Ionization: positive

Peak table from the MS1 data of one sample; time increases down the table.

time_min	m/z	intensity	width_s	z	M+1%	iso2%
6.43	115.968	3.6e1	61	-	-	-
6.44	369.120	5.4e1	5	-	-	-
6.45	102.016	4.5e1	39	-	-	-
6.54	112.968	3.8e1	29	-	-	-
6.62	169.980	3.1e1	11	-	-	-
6.62	115.967	3.0e1	16	-	-	-
6.67	112.018	5.2e1	88	-	-	-
6.75	111.983	4.9e1	5	-	-	-
6.75	647.277	3.0e1	4	-	-	-
6.76	169.982	3.9e1	21	-	-	-
6.81	159.969	3.9e1	22	-	-	-
6.81	171.999	3.4e1	4	-	-	-
6.88	145.934	3.1e1	18	-	-	-
6.91	154.992	6.6e1	21	-	-	-
6.93	102.015	5.4e1	19	-	-	-
6.93	111.984	5.2e1	9	-	-	-
6.98	139.990	3.2e1	12	-	-	-
7.01	115.967	3.9e1	80	-	-	-
7.04	128.954	1.1e2	294	-	-	-
7.05	139.992	3.0e1	5	-	-	-
7.11	171.994	3.2e1	8	-	-	-
7.13	154.994	6.4e1	4	-	-	-
7.13	169.979	4.3e1	9	-	-	-
7.15	112.967	3.5e1	7	-	-	-
7.17	158.005	1.1e2	139	-	-	-
7.19	111.985	5.7e1	25	-	-	-
7.19	182.979	4.3e1	5	-	-	-
7.19	156.978	3.1e1	3	-	-	-
7.19	139.990	3.1e1	7	-	-	-
7.20	159.971	3.2e1	8	-	-	-
7.23	154.992	6.4e1	26	-	-	-
7.26	100.510	3.2e1	72	-	-	-
7.28	169.982	4.3e1	17	-	-	-
7.29	171.997	3.5e1	8	-	-	-
7.31	139.989	3.1e1	5	-	-	-
7.34	158.005	1.1e2	10	-	-	-
7.37	159.967	4.0e1	9	-	-	-
7.40	156.974	3.6e1	12	-	-	-
7.43	149.956	3.3e1	16	-	-	-
7.47	112.970	3.3e1	5	-	-	-
7.54	102.018	3.8e1	4	-	-	-
7.58	159.967	3.7e1	17	-	-	-
7.68	154.990	7.0e1	3	-	-	-
7.68	139.989	3.0e1	6	-	-	-
7.69	159.971	3.3e1	5	-	-	-
7.70	184.988	3.3e1	5	-	-	-
7.70	149.960	3.0e1	5	-	-	-
7.73	171.995	3.0e1	11	-	-	-
7.76	156.977	3.6e1	16	-	-	-
7.84	102.015	4.6e1	15	-	-	-
7.84	143.042	3.1e1	41	-	-	-
7.86	112.966	3.8e1	43	-	-	-
7.87	159.970	3.4e1	24	-	-	-
7.88	182.980	5.4e1	9	-	-	-
8.00	115.967	3.4e1	47	-	-	-
8.02	482.228	4.8e1	12	-	-	-
8.02	184.987	3.4e1	3	-	-	-
8.03	102.014	3.6e1	12	-	-	-
8.08	169.981	4.1e1	50	1	15	-
8.08	111.985	6.0e1	44	-	-	-
8.09	154.991	6.8e1	33	-	-	-
8.12	171.996	3.2e1	10	-	-	-
8.14	130.010	8.5e1	226	-	-	-
8.23	228.200	5.8e1	18	1	24	-
8.24	139.990	3.4e1	25	-	-	-
8.26	159.967	3.4e1	4	-	-	-
8.33	184.990	4.0e1	6	-	-	-
8.35	154.992	6.6e1	32	-	-	-
8.37	159.966	3.0e1	3	-	-	-
8.43	102.017	4.2e1	20	-	-	-
8.44	184.983	3.4e1	7	-	-	-
8.48	169.980	3.7e1	15	-	-	-
8.51	112.969	4.2e1	12	-	-	-
8.52	159.969	3.2e1	14	-	-	-
8.55	110.020	6.6e1	222	-	-	-
8.55	102.018	4.2e1	8	-	-	-
8.57	184.984	4.5e1	9	-	-	-
8.60	169.981	4.1e1	15	-	-	-
8.60	139.991	3.2e1	12	-	-	-
8.64	102.014	3.5e1	4	-	-	-
8.68	112.968	3.0e1	3	-	-	-
8.71	182.983	4.2e1	6	-	-	-
8.72	111.986	5.0e1	53	-	-	-
8.74	169.983	3.9e1	15	-	-	-
8.75	171.994	3.4e1	21	-	-	-
8.75	112.963	3.2e1	10	-	-	-
8.80	130.010	8.0e1	61	-	-	-
8.80	159.970	3.4e1	9	-	-	-
8.83	149.956	5.2e1	57	-	-	-
8.85	115.968	3.3e1	22	-	-	-
8.89	112.968	3.3e1	8	-	-	-
8.89	156.972	3.2e1	4	-	-	-
8.90	139.991	3.7e1	5	-	-	-
8.90	182.986	3.7e1	5	-	-	-
8.90	169.980	3.4e1	6	-	-	-
8.91	790.396	5.1e1	6	-	-	-
8.91	486.104	4.5e1	4	-	-	-
8.92	432.250	8.6e1	5	-	-	-
8.92	409.170	6.4e1	11	-	-	-
8.92	487.114	3.2e1	7	-	-	-
8.93	105.072	1.1e2	20	-	-	-
8.93	281.109	3.4e1	4	-	-	-
8.94	474.255	8.3e1	23	1	37	-
8.94	432.242	7.0e1	10	-	-	-
8.94	389.197	5.5e1	4	-	-	-
8.94	409.163	4.7e1	5	-	-	-
8.96	121.067	7.1e1	22	-	-	-
8.96	486.112	4.6e1	4	-	-	-
8.98	281.104	3.8e1	6	-	-	-
8.98	369.178	3.2e1	7	-	-	-
9.00	128.953	9.1e1	14	-	-	-
9.01	154.991	6.2e1	10	-	-	-
9.03	466.228	5.2e1	13	-	-	-
9.04	267.128	5.8e1	8	-	-	-
9.07	169.980	4.1e1	17	-	-	-
9.08	389.195	4.3e1	9	-	-	-
9.08	184.989	3.2e1	4	-	-	-
9.11	432.248	6.4e1	10	-	-	-
9.13	154.992	6.7e1	25	-	-	-
9.14	102.015	3.3e1	38	-	-	-
9.14	159.966	3.0e1	23	-	-	-
9.15	139.988	4.2e1	3	-	-	-
9.16	466.234	3.3e1	6	-	-	-
9.17	419.235	5.4e1	7	-	-	-
9.17	267.127	4.1e1	15	-	-	-
9.17	409.164	3.5e1	4	-	-	-
9.17	389.192	3.3e1	11	-	-	-
9.20	182.979	5.3e1	4	-	-	-
9.23	409.171	3.6e1	11	-	-	-
9.25	139.994	4.1e1	7	-	-	-
9.27	171.993	3.4e1	8	-	-	-
9.28	404.217	4.6e1	5	-	-	-
9.29	149.957	4.5e1	34	-	-	-
9.30	121.066	4.0e1	9	-	-	-
9.31	432.239	4.3e1	5	-	-	-
9.33	186.960	1.1e2	48	-	-	-
9.34	184.986	3.1e1	6	-	-	-
9.37	432.244	6.3e1	13	-	-	-
9.37	182.979	4.8e1	4	-	-	-
9.38	419.239	3.9e1	6	-	-	-
9.41	184.987	3.7e1	6	-	-	-
9.41	115.968	3.5e1	11	-	-	-
9.43	169.981	4.7e1	4	-	-	-
9.43	242.289	3.4e1	11	-	-	-
9.44	159.970	3.1e1	26	-	-	-
9.47	156.973	3.2e1	2	-	-	-
9.52	139.993	3.4e1	5	-	-	-
9.54	158.006	1.1e2	268	-	-	-
9.57	111.987	5.2e1	26	-	-	-
9.63	130.969	9.1e1	71	-	-	-
9.64	149.958	3.9e1	11	-	-	-
9.65	159.971	3.4e1	5	-	-	-
9.68	102.015	3.4e1	15	-	-	-
9.69	141.962	8.4e1	57	-	-	-
9.70	143.964	3.2e1	9	-	-	-
9.72	154.990	5.4e1	8	-	-	-
9.81	159.971	3.2e1	4	-	-	-
9.83	182.980	4.7e1	5	-	-	-
9.83	171.995	2.9e1	15	-	-	-
9.85	111.523	2.9e1	26	-	-	-
9.86	154.993	5.7e1	22	-	-	-
9.87	149.956	4.5e1	40	-	-	-
9.89	184.987	4.4e1	21	-	-	-
9.89	130.011	8.2e1	89	-	-	-
9.89	115.967	3.3e1	61	-	-	-
9.90	182.977	5.5e1	6	-	-	-
9.91	169.981	3.4e1	24	-	-	-
9.95	139.991	3.9e1	14	-	-	-
9.95	111.986	3.7e1	11	-	-	-
9.96	102.016	3.5e1	12	-	-	-
9.99	346.302	7.7e1	9	-	-	-
10.00	191.182	4.5e1	36	1	23	-
10.01	337.239	3.8e1	9	-	-	-
10.03	135.120	5.3e1	20	-	-	-
10.04	346.298	9.4e1	9	1	25	9
10.09	376.313	3.8e1	10	-	-	-
10.11	171.994	3.1e1	9	-	-	-
10.11	186.961	9.5e1	34	-	-	-
10.11	390.326	6.1e1	13	-	-	-
10.14	381.260	3.2e1	3	-	-	-
10.18	128.952	6.7e1	10	-	-	-
10.22	111.987	3.9e1	19	-	-	-
10.27	337.241	3.6e1	7	-	-	-
10.27	354.295	5.1e1	3	-	-	-
10.28	135.119	3.9e1	20	-	-	-
10.29	390.331	4.8e1	5	-	-	-
10.30	154.991	5.3e1	29	-	-	-
10.32	139.991	4.6e1	26	-	-	-
10.33	141.962	6.6e1	15	-	-	-
10.41	184.987	5.0e1	14	-	-	-
10.44	182.974	4.9e1	4	-	-	-
10.44	111.520	3.2e1	4	-	-	-
10.48	130.970	6.5e1	9	-	-	-
10.50	171.996	3.4e1	12	-	-	-
10.52	115.968	3.0e1	16	-	-	-
10.53	390.321	3.9e1	6	-	-	-
10.54	139.989	4.4e1	5	-	-	-
10.54	154.993	4.8e1	10	-	-	-
10.56	130.969	7.0e1	53	-	-	-
10.60	154.990	5.8e1	12	-	-	-
